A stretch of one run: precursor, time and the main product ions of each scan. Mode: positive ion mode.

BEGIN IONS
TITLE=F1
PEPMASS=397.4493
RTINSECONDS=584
81.0824 221
105.0869 299
135.1421 247
149.1542 229
161.1600 387
187.1859 177
203.2114 335
217.2301 269
228.7718 155
397.4526 999
END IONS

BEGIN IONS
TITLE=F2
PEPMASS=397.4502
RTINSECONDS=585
81.0848 278
85.1156 223
95.0956 177
133.1259 181
147.1385 426
243.2452 164
257.2625 173
299.3222 164
301.3316 160
397.4486 999
END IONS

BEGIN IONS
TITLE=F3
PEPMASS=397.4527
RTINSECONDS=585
93.0857 163
95.1012 169
97.1176 337
107.1049 271
109.1210 165
119.1061 154
133.1212 147
147.1420 130
161.1598 361
397.4493 999
END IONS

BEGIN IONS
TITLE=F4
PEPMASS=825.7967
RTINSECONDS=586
136.1418 11
283.1673 8
283.3108 16
284.3208 35
309.3359 9
649.5513 8
822.8468 19
823.7905 34
823.8502 22
825.7968 999
END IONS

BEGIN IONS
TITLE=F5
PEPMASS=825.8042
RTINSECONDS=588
283.3141 23
284.3216 26
285.3421 7
311.3612 11
312.3512 8
569.5273 7
821.8594 20
823.3406 7
823.8533 7
825.8054 999
END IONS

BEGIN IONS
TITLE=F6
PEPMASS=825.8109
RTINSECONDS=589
255.2860 9
283.3172 13
284.3252 35
309.3415 15
312.3661 9
569.5195 14
805.1920 8
821.8516 10
823.8481 9
825.8139 999
END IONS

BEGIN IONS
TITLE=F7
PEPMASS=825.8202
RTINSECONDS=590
217.2587 14
235.2236 13
283.3239 48
311.3596 16
381.3736 14
473.3013 12
796.0130 10
821.8580 14
822.8204 11
825.8227 999
END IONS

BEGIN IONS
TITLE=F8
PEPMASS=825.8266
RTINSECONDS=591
152.1768 18
283.3379 20
284.3321 14
285.3254 16
391.2090 16
543.5089 20
821.8733 27
822.8669 17
823.8514 107
825.8207 999
END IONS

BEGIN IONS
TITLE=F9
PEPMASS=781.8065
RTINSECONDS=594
255.3172 9
256.3026 14
283.3301 26
284.3374 15
312.3810 9
525.5219 14
753.2048 10
778.8837 9
779.8174 10
781.8072 999
END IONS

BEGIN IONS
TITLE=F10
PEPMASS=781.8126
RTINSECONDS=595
262.0207 5
283.3283 18
284.3370 10
309.3618 6
311.3691 5
525.5114 9
781.8116 999
END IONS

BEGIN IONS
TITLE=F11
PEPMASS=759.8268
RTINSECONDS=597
255.2961 179
283.3346 999
284.3375 162
311.3729 179
END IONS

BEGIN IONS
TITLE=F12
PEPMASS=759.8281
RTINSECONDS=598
255.2968 156
283.3357 999
284.3387 205
311.3752 191
END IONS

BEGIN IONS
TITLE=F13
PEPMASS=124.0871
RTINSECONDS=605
122.0814 47
124.0876 999
END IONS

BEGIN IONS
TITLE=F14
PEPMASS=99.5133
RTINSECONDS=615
88.0052 70
88.1010 75
97.0105 999
97.9577 49
98.0093 154
END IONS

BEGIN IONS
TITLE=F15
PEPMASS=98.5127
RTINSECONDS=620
86.0059 47
87.0044 855
88.0062 103
88.9528 62
88.9931 43
96.0102 999
97.0102 284
END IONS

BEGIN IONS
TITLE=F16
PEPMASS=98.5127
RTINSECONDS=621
86.0073 96
87.0059 625
88.0029 96
88.0247 72
94.0310 92
95.0121 157
95.0340 114
95.9841 110
96.0100 999
97.0098 582
END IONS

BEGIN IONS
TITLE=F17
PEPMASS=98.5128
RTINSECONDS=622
77.0034 57
78.9864 136
86.0061 190
86.9879 90
87.0039 473
90.9517 132
96.0097 999
END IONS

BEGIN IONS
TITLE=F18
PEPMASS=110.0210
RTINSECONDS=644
87.0047 727
87.0269 88
95.0140 196
96.0097 999
99.9503 100
105.0152 192
END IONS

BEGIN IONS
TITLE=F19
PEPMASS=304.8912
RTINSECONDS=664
177.8685 192
190.8748 376
198.8982 252
208.8717 269
215.9011 350
226.8913 999
253.8741 500
263.9092 192
280.8659 470
281.8769 209
END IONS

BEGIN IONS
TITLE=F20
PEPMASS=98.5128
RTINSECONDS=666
74.9531 232
86.0086 164
87.0048 653
88.9556 125
90.9500 132
95.0150 203
96.0093 999
END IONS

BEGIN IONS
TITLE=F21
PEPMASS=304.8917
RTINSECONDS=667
163.8863 247
180.8884 210
213.8859 255
226.8882 579
241.8790 181
253.8842 999
276.9011 390
280.8672 321
281.8655 243
284.9190 218
END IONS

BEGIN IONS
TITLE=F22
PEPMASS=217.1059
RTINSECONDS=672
125.0969 128
133.9289 162
135.9296 88
151.9435 101
168.9253 118
169.9545 162
170.9687 74
174.9579 105
193.9860 88
217.1051 999
END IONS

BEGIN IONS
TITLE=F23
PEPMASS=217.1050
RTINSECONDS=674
92.9022 145
111.0443 121
115.0549 145
146.9648 121
151.9379 186
153.0856 131
159.9661 138
181.0856 103
192.9948 131
217.1042 999
END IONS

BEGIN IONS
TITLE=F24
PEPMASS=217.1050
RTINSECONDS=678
126.9681 73
130.9408 150
134.0221 118
146.0965 77
151.9336 99
169.9496 93
169.9778 51
172.1136 118
217.1027 999
END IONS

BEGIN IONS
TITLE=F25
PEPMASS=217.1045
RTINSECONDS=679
133.9294 83
141.9667 95
151.0194 103
151.9386 142
154.9621 83
160.9596 115
174.1838 98
179.1144 78
215.0717 113
217.1039 999
END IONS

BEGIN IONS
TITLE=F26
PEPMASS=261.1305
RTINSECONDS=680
123.1142 88
124.9917 98
131.0864 85
182.9261 88
193.0118 62
204.9598 75
207.1179 62
207.9304 83
241.2288 78
261.1294 999
END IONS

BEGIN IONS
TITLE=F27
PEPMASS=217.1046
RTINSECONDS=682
92.9023 141
126.0933 95
147.0539 69
151.9384 55
159.9205 64
169.9442 72
176.9337 92
193.0009 69
217.1047 999
END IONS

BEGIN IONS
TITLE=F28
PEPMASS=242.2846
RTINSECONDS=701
130.0924 244
130.1420 34
216.2343 123
219.8709 90
224.1726 87
239.8396 93
242.2816 999
END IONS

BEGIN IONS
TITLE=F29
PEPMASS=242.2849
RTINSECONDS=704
98.0972 999
189.1588 971
239.1205 314
END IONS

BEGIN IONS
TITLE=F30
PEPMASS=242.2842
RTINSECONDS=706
85.1018 215
127.1076 109
225.8789 87
242.2820 999
END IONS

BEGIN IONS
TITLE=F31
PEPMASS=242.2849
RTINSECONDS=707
85.1038 105
122.9234 99
183.1780 89
200.2030 130
218.8708 102
242.2828 999
END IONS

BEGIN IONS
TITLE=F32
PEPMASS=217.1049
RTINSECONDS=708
156.0840 137
217.1042 999
END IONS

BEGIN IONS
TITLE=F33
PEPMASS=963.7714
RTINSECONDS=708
283.2635 999
284.2659 157
311.2942 809
312.2986 178
313.3003 41
END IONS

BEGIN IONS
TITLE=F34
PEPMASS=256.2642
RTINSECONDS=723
85.0981 51
93.0683 69
125.9645 49
145.1073 60
169.9270 69
209.1933 28
217.8870 53
221.1232 42
237.1921 86
256.2617 999
END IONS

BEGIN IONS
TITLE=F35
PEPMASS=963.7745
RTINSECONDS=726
283.2639 977
284.2661 187
311.2939 999
312.2992 187
313.3030 55
END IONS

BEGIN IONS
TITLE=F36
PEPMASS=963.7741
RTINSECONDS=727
283.2633 999
284.2671 171
311.2967 910
312.2996 207
END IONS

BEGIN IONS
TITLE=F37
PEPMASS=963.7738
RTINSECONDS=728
283.2634 999
284.2664 170
311.2946 757
312.2987 159
END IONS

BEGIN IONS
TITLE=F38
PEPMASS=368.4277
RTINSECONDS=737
129.0521 63
161.1321 32
198.0875 50
205.1167 47
221.0953 59
272.0735 84
284.8099 34
345.2117 50
366.1306 56
368.4262 999
END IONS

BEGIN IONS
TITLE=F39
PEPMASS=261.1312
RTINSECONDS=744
120.0796 89
146.0560 46
199.1738 102
236.9627 84
252.0206 66
261.1313 999
END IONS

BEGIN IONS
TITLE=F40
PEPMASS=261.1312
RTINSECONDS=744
152.8147 999
194.9094 459
203.1389 360
219.9295 262
233.1934 852
244.1714 655
258.8945 786
259.1226 278
END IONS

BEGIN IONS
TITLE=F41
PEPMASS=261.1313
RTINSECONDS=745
88.0389 100
156.9940 47
198.9817 85
236.8847 59
242.9014 56
249.9068 41
261.1320 999
END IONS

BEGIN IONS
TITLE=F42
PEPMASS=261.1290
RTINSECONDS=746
213.8685 108
213.8992 160
225.1365 36
226.8930 155
249.9124 57
261.1315 999
END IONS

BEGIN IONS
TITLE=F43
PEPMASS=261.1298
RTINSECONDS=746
116.9538 96
146.9967 69
232.9003 51
239.0777 132
249.9257 126
261.1279 999
END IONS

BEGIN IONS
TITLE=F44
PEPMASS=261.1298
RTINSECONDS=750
161.1203 93
225.8900 173
249.9131 191
249.9804 56
259.1193 229
261.1298 999
END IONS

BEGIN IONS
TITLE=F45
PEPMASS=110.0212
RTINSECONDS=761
87.0058 999
96.0102 233
99.0130 150
99.9528 121
END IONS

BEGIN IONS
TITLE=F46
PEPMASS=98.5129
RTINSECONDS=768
81.0660 95
86.0112 224
87.0060 800
88.0050 199
90.9447 124
95.0101 158
96.0090 999
97.0094 299
END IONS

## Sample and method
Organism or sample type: Homo sapiens
MS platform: maXis
Preparation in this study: Fecal extracts analysed by untargeted LC-MS/MS on a Bruker maXis qTOF mass spectrometer.
Method: maXis qTOF LC-MS/MS
Plant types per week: fewer than 5
Material: feces
Study: Feature-Based Molecular Networking Workshop - American Gut subset with metadata for plant consumption
Accession: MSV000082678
